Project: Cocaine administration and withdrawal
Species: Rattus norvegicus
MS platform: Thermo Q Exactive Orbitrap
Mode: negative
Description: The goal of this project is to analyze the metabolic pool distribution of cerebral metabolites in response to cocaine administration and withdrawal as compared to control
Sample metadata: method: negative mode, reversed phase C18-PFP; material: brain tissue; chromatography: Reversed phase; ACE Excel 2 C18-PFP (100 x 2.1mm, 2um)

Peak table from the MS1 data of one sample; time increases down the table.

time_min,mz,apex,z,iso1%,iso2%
1.87,530.3,6.0e3,-,-,-
1.87,228.2,5.8e3,-,-,-
1.87,488.2,5.8e3,-,-,-
1.88,296.2,9.1e3,-,-,-
1.88,775.2,8.8e3,-,-,-
1.88,529.2,7.7e3,-,-,-
1.89,331.1,2.4e4,-,-,-
1.89,414.2,1.9e4,-,-,-
1.89,239.0,1.3e4,-,-,-
1.89,415.3,1.1e4,-,-,-
1.89,332.2,9.8e3,-,-,-
1.89,560.2,9.5e3,1,41,-
1.89,337.1,9.1e3,-,-,-
1.89,521.3,6.8e3,1,50,-
1.89,208.1,6.5e3,-,-,-
1.89,154.1,6.3e3,-,-,-
1.89,256.3,6.0e3,-,-,-
1.89,197.1,5.9e3,-,-,-
1.89,242.1,5.4e3,-,-,-
1.89,749.0,5.2e3,-,-,-
1.90,715.4,3.2e4,1,55,12
1.90,249.1,2.5e4,1,17,-
1.90,540.4,1.8e4,1,42,-
1.90,215.2,1.7e4,1,14,-
1.90,367.3,1.4e4,-,-,-
1.90,358.1,1.3e4,-,-,-
1.90,385.2,1.2e4,-,-,-
1.90,714.6,1.2e4,-,-,-
1.90,344.3,1.1e4,-,-,-
1.90,231.1,1.1e4,-,-,-
1.90,315.2,1.0e4,-,-,-
1.90,170.2,1.0e4,-,-,-
1.90,491.1,9.0e3,1,34,24
1.90,580.3,7.3e3,-,-,-
1.90,542.4,6.9e3,-,-,-
1.90,318.2,6.7e3,-,-,-
1.90,934.1,5.6e3,-,-,-
1.90,245.2,2.3e4,1,22,-
1.90,596.3,1.2e4,1,52,-
1.90,187.1,1.0e4,-,-,-
1.90,192.1,7.2e3,-,-,-
1.90,379.2,5.6e3,-,-,-
1.90,523.3,5.4e3,-,-,-
1.90,333.2,5.2e3,-,-,-
1.91,240.1,1.5e4,-,-,-
1.91,359.2,8.4e3,-,-,-
1.91,360.2,8.4e3,-,-,-
1.91,990.3,7.3e3,1,55,-
1.91,234.1,6.9e3,-,-,-
1.91,746.3,6.1e3,1,64,-
1.91,298.2,5.9e3,-,-,-
1.91,325.1,5.6e3,-,-,-
1.91,476.3,5.5e3,-,-,-
1.91,338.2,5.3e3,-,-,-
1.92,308.2,7.9e3,-,-,-
1.92,259.1,6.4e3,-,-,-
1.92,572.2,6.3e3,-,-,-
1.92,326.1,6.2e3,-,-,-
1.92,210.1,6.0e3,-,-,-
1.92,732.2,5.8e3,1,60,-
1.92,301.2,5.8e3,-,-,-
1.92,736.1,5.7e3,1,73,-
1.93,683.1,1.7e4,1,52,14
1.93,516.3,1.4e4,1,52,-
1.93,293.2,1.4e4,-,-,-
1.93,375.2,1.3e4,-,-,-
1.93,351.2,1.2e4,-,-,-
1.93,438.3,1.1e4,-,-,-
1.93,556.2,7.9e3,-,-,-
1.93,322.2,7.4e3,-,-,-
1.93,314.2,7.4e3,-,-,-
1.93,563.2,6.4e3,-,-,-
1.93,518.1,6.1e3,-,-,-
1.93,536.1,5.8e3,-,-,-
1.93,147.1,5.5e3,-,-,-
1.93,720.1,5.4e3,-,-,-
1.93,909.4,5.3e3,-,-,-
1.93,335.2,8.6e3,-,-,-
1.93,258.3,7.8e3,-,-,-
1.93,417.2,7.7e3,-,-,-
1.93,355.2,7.3e3,-,-,-
1.93,827.1,6.5e3,1,71,-
1.94,675.3,7.9e3,1,49,-
1.95,459.2,1.0e4,-,-,-
1.95,803.6,9.2e3,-,-,-
1.95,387.2,7.3e3,-,-,-
1.96,862.1,2.3e4,1,43,20
1.96,178.1,1.9e4,-,-,-
1.96,644.1,1.5e4,1,23,-
1.97,489.0,2.9e4,-,-,-
1.97,430.2,6.3e3,1,38,24
1.97,557.2,5.5e3,-,-,-
1.97,429.2,5.3e3,-,-,-
1.97,975.4,5.2e3,-,-,-
1.97,134.0,2.4e4,-,-,-
1.97,533.1,1.5e4,1,26,-
1.97,438.2,1.5e4,1,39,26
1.97,361.1,8.6e3,-,-,-
1.97,555.2,8.4e3,-,-,-
1.97,350.1,7.8e3,-,-,-
1.97,652.9,7.1e3,-,-,-
1.97,541.2,6.3e3,-,-,-
1.97,306.1,6.0e3,-,-,-
1.98,842.3,9.6e3,-,-,-
1.98,300.1,6.4e3,-,-,-
1.98,481.2,5.8e3,-,-,-
1.98,441.3,5.4e3,-,-,-
1.99,775.8,1.1e4,-,-,-
1.99,283.1,8.4e3,-,-,-
2.00,194.0,2.8e4,-,-,-
2.00,477.2,1.3e4,1,29,-
2.00,251.2,7.9e3,-,-,-
2.00,745.2,7.7e3,-,-,-
2.00,728.3,7.3e3,1,61,-
2.00,592.2,2.8e4,1,32,11
2.00,725.1,1.1e4,-,-,-
2.00,705.5,8.6e3,1,52,-
2.00,319.1,7.6e3,-,-,-
2.00,402.2,5.4e3,-,-,-
2.01,717.1,9.8e3,-,-,-
2.01,414.2,6.5e3,-,-,-
2.01,762.3,5.7e3,-,-,-
2.02,313.1,3.2e4,1,21,-
2.02,590.3,2.0e4,1,49,-
2.02,178.1,1.1e4,-,-,-
2.02,716.3,7.0e3,-,-,-
2.02,496.2,5.4e3,-,-,-
2.03,416.1,3.1e4,1,20,-
2.03,174.1,1.0e4,-,-,-
2.03,175.1,1.0e4,-,-,-
2.04,173.0,2.3e4,-,-,-
2.04,311.1,1.3e4,1,31,-
2.04,810.2,1.0e4,1,61,21
2.04,470.9,5.9e3,-,-,-
2.04,754.1,3.2e4,1,47,15
2.04,331.1,2.9e4,1,18,7
2.04,494.0,1.4e4,-,-,-
2.04,257.3,1.3e4,-,-,-
2.04,179.1,1.1e4,1,14,-
2.04,438.1,8.6e3,-,-,-
2.04,406.2,7.8e3,-,-,-
2.04,877.1,5.8e3,-,-,-
2.04,622.3,5.3e3,-,-,-
2.05,337.1,3.5e4,1,12,-
2.05,411.2,2.1e4,1,19,19
2.05,540.3,1.9e4,1,41,22
2.05,930.1,1.4e4,1,73,-
2.05,616.2,1.2e4,-,-,-
2.05,563.9,8.8e3,-,-,-
2.05,692.1,5.5e3,1,40,-
2.06,182.0,1.7e4,-,-,-
2.07,502.1,2.3e4,1,21,-
2.07,315.2,1.7e4,-,-,-
2.07,728.5,1.1e4,-,-,-
2.07,486.3,6.1e3,1,44,-
2.07,261.2,6.0e3,-,-,-
2.07,987.5,5.3e3,-,-,-
2.07,549.2,2.1e4,1,37,-
2.07,455.3,1.1e4,-,-,-
2.07,702.2,7.1e3,-,-,-
2.07,722.0,5.8e3,-,-,-
2.07,740.0,5.7e3,-,-,-
2.08,395.2,2.2e4,-,-,-
2.08,767.2,9.7e3,1,25,-
2.08,434.2,8.5e3,-,-,-
2.08,221.2,7.7e3,-,-,-
2.08,201.1,7.4e3,-,-,-
2.08,446.2,6.4e3,-,-,-
2.10,144.0,3.5e4,1,17,-
2.10,653.0,2.7e4,1,42,15
2.10,376.9,2.0e4,-,-,-
2.10,765.8,1.3e4,-,-,-
2.10,766.8,1.3e4,-,-,-
2.10,675.3,1.2e4,1,38,-
2.10,399.1,1.2e4,1,30,-
2.10,537.2,1.1e4,1,54,-
2.10,864.1,9.8e3,1,58,-
2.10,677.2,8.8e3,-,-,-
2.10,376.4,7.7e3,-,-,-
2.10,866.0,7.4e3,1,56,22
2.10,664.2,5.9e3,-,-,-
2.10,164.1,5.8e3,-,-,-
2.10,728.0,5.7e3,-,-,-
2.10,475.2,5.6e3,-,-,-
2.10,869.0,5.3e3,1,68,-
2.11,363.1,3.6e4,1,23,-
2.11,260.1,2.2e4,-,-,-
2.11,514.3,1.4e4,-,-,-
2.11,236.1,7.6e3,-,-,-
2.11,181.1,6.6e3,-,-,-
2.11,348.1,6.3e3,-,-,-
2.11,212.1,5.9e3,-,-,-
2.11,288.2,2.1e4,1,19,-
2.11,576.2,2.0e4,1,35,-
2.11,844.7,1.7e4,-,-,-
2.11,707.2,1.0e4,-,-,-
2.11,614.9,9.8e3,-,-,-
2.12,544.9,2.8e4,1,30,-
2.12,845.2,1.3e4,1,54,17
2.12,617.1,8.9e3,1,48,-
2.13,735.2,1.8e4,1,33,-
2.13,874.3,1.5e4,-,-,-
2.13,811.9,7.7e3,-,-,-
2.13,749.1,6.7e3,-,-,-
2.13,752.2,3.0e4,1,49,-
2.13,737.3,1.7e4,-,-,-
2.13,772.5,1.5e4,1,54,-
2.13,315.2,1.2e4,-,-,-
2.13,598.0,1.2e4,1,38,-
2.13,751.3,1.1e4,-,-,-
2.13,744.3,9.7e3,-,-,-
2.13,774.0,8.8e3,1,38,-
2.13,153.1,7.8e3,-,-,-
2.13,672.2,7.3e3,-,-,-
2.13,284.3,6.3e3,-,-,-
2.13,373.1,5.8e3,-,-,-
2.13,832.7,5.5e3,-,-,-
2.14,796.0,3.2e4,1,47,-
2.14,727.0,3.1e4,1,50,21
2.14,392.1,2.8e4,-,-,-
2.14,254.1,2.7e4,-,-,-
2.14,454.1,2.2e4,-,-,-
2.14,795.2,1.8e4,-,-,-
2.14,394.2,1.6e4,-,-,-
2.14,372.2,1.2e4,-,-,-
2.14,922.1,7.9e3,-,-,-
2.14,730.2,7.1e3,-,-,-
2.14,297.2,7.0e3,-,-,-
2.14,360.3,6.8e3,-,-,-
2.14,811.1,6.3e3,-,-,-
2.14,755.9,5.7e3,-,-,-
2.14,635.1,5.3e3,-,-,-
2.15,563.3,2.6e4,-,-,-
2.15,649.3,2.0e4,1,39,-
2.15,275.1,1.7e4,-,-,-
2.15,596.3,1.6e4,1,34,-
2.15,761.3,1.2e4,1,49,-
2.15,647.3,1.2e4,-,-,-
2.15,523.8,1.2e4,-,-,-
2.15,743.9,1.2e4,-,-,-
2.15,455.2,1.1e4,-,-,-
2.15,588.3,1.0e4,1,35,-
2.15,587.2,9.5e3,-,-,-
2.15,692.0,8.6e3,1,46,-
2.15,858.4,8.2e3,-,-,-
2.15,219.2,7.0e3,-,-,-
2.15,572.3,6.9e3,-,-,-
2.15,984.1,6.8e3,-,-,-
2.15,783.0,5.9e3,1,68,-
2.15,962.9,5.8e3,-,-,-
2.15,625.6,5.8e3,-,-,-
2.15,884.2,5.7e3,-,-,-
2.15,586.4,5.7e3,-,-,-
2.15,330.2,5.6e3,-,-,-
2.15,321.1,5.5e3,-,-,-
2.15,829.7,5.3e3,-,-,-
2.16,643.4,2.1e4,-,-,-
2.16,608.4,1.6e4,-,-,-
2.16,438.3,1.5e4,-,-,-
2.16,644.4,1.5e4,-,-,-
2.16,335.2,1.4e4,1,28,28
2.16,474.2,1.2e4,1,43,-
2.16,798.6,1.2e4,-,-,-
2.16,316.2,1.1e4,-,-,-
2.16,792.2,9.6e3,1,64,-
2.16,998.5,8.7e3,1,75,-
2.16,680.2,8.3e3,1,59,-
2.16,855.2,8.1e3,-,-,-
2.16,593.4,7.7e3,1,40,-
2.16,659.2,7.5e3,-,-,-
2.16,670.9,6.9e3,-,-,-
2.16,664.3,6.7e3,-,-,-
2.16,646.4,6.2e3,-,-,-
2.16,790.1,5.8e3,-,-,-
2.16,668.2,5.4e3,-,-,-
2.16,686.4,3.7e4,1,38,14
2.16,638.4,3.4e4,1,64,25
2.16,864.1,3.4e4,-,-,-
2.16,434.3,2.9e4,1,33,-
2.16,706.1,2.3e4,1,59,28
2.16,568.2,1.6e4,-,-,-
2.16,410.2,1.6e4,-,-,-
2.16,615.1,1.4e4,-,-,-
2.16,473.2,1.3e4,-,-,-
2.16,275.3,1.1e4,-,-,-
2.16,523.4,1.1e4,-,-,-
2.16,642.4,1.1e4,-,-,-
2.16,854.2,9.0e3,-,-,-
2.16,904.1,8.7e3,-,-,-
2.16,850.2,8.2e3,-,-,-
2.16,532.3,8.2e3,-,-,-
2.16,660.3,7.9e3,1,60,-
2.16,116.1,7.6e3,-,-,-
2.16,314.2,6.6e3,-,-,-
2.16,164.1,6.6e3,-,-,-
2.16,603.2,6.5e3,-,-,-
2.16,620.6,6.3e3,-,-,-
2.16,756.6,6.3e3,-,-,-
2.16,939.6,6.1e3,-,-,-
2.16,231.2,5.8e3,-,-,-
2.16,485.3,5.8e3,-,-,-
2.16,496.3,5.8e3,-,-,-
2.16,159.2,5.7e3,-,-,-
2.17,340.0,3.7e4,1,21,11
2.17,705.7,2.2e4,1,61,-
2.17,249.0,1.9e4,-,-,-
2.17,610.8,1.7e4,1,35,21
2.17,610.1,1.7e4,-,-,-
2.17,637.4,1.3e4,-,-,-
2.17,631.0,1.2e4,-,-,-
2.17,302.2,1.0e4,-,-,-
2.17,616.0,9.8e3,-,-,-
2.17,591.2,9.2e3,-,-,-
2.17,630.2,9.0e3,-,-,-
2.17,770.1,9.0e3,1,52,-
2.17,856.2,8.5e3,-,-,-
2.17,844.2,8.3e3,-,-,-
2.17,433.2,8.3e3,-,-,-
2.17,846.2,7.9e3,-,-,-
2.17,867.8,7.8e3,-,-,-
2.17,592.3,7.2e3,-,-,-
2.17,538.1,7.1e3,-,-,-
2.17,843.3,7.1e3,-,-,-
2.17,598.2,7.0e3,-,-,-
2.17,885.9,6.6e3,-,-,-
2.17,700.3,6.5e3,-,-,-
2.17,583.2,6.2e3,-,-,-
2.17,667.2,5.9e3,-,-,-
2.17,869.3,5.8e3,1,54,-
2.17,746.2,5.8e3,-,-,-
2.17,543.5,2.8e4,-,-,-
2.17,178.1,1.9e4,-,-,-
2.17,827.4,1.8e4,1,26,-
2.17,383.8,1.6e4,-,-,-
2.17,349.2,1.4e4,-,-,-
2.17,631.9,1.3e4,-,-,-
2.17,655.1,1.2e4,1,40,-
2.17,861.4,8.5e3,1,62,-
2.17,887.1,7.5e3,1,49,-
2.17,446.1,6.8e3,-,-,-
2.17,329.3,6.4e3,-,-,-
2.17,673.2,5.9e3,-,-,-
2.17,946.9,5.8e3,-,-,-
2.17,192.1,5.8e3,-,-,-
2.17,323.2,5.7e3,-,-,-
2.17,817.0,5.6e3,-,-,-
2.17,882.9,5.4e3,-,-,-
2.17,554.2,5.2e3,-,-,-
2.18,551.3,3.7e4,1,26,23
2.18,859.3,1.9e4,1,43,-
2.18,301.1,1.8e4,-,-,-
2.18,783.3,1.4e4,-,-,-
2.18,350.2,1.4e4,1,22,-
2.18,562.1,1.3e4,-,-,-
2.18,445.1,1.2e4,-,-,-
2.18,505.2,1.1e4,-,-,-
2.18,324.2,8.1e3,-,-,-
2.18,281.2,6.6e3,-,-,-
2.18,463.2,6.4e3,-,-,-
2.18,179.1,6.3e3,-,-,-
2.18,741.3,6.1e3,-,-,-
2.18,916.5,5.8e3,-,-,-
2.18,947.9,5.6e3,-,-,-
2.18,985.6,5.5e3,-,-,-
2.18,975.6,5.3e3,-,-,-
2.19,241.2,2.9e4,1,20,16
2.19,740.9,9.9e3,-,-,-
2.19,464.1,7.4e3,1,41,-
2.19,444.3,7.4e3,-,-,-
2.19,789.2,7.2e3,-,-,-
2.19,923.3,6.3e3,-,-,-
2.19,527.2,6.3e3,-,-,-
2.19,948.9,5.8e3,-,-,-
2.19,694.3,5.7e3,-,-,-
2.19,528.5,5.4e3,-,-,-
2.20,260.1,1.7e4,-,-,-
2.20,420.2,1.0e4,1,38,-
2.20,926.5,8.3e3,-,-,-
2.20,265.2,6.6e3,-,-,-
2.21,288.2,1.3e4,-,-,-
2.21,520.3,7.0e3,-,-,-
2.21,297.1,1.6e4,-,-,-
2.21,830.7,8.0e3,-,-,-
2.22,654.0,2.0e4,-,-,-
2.22,712.2,1.1e4,-,-,-
2.22,378.2,9.4e3,1,39,-
2.22,735.3,8.8e3,1,75,-
2.23,454.2,9.9e3,-,-,-
2.23,396.2,8.8e3,-,-,-
2.23,737.3,8.7e3,1,49,-
2.23,574.1,7.0e3,-,-,-
2.23,227.2,6.9e3,-,-,-
2.23,795.0,6.6e3,1,75,-
2.23,584.2,6.5e3,-,-,-
2.23,938.2,5.8e3,-,-,-
2.23,363.2,5.3e3,-,-,-
2.23,585.1,5.2e3,-,-,-
2.24,416.1,3.7e4,1,43,-
2.24,651.1,2.5e4,1,30,-
2.24,458.1,1.5e4,1,33,25
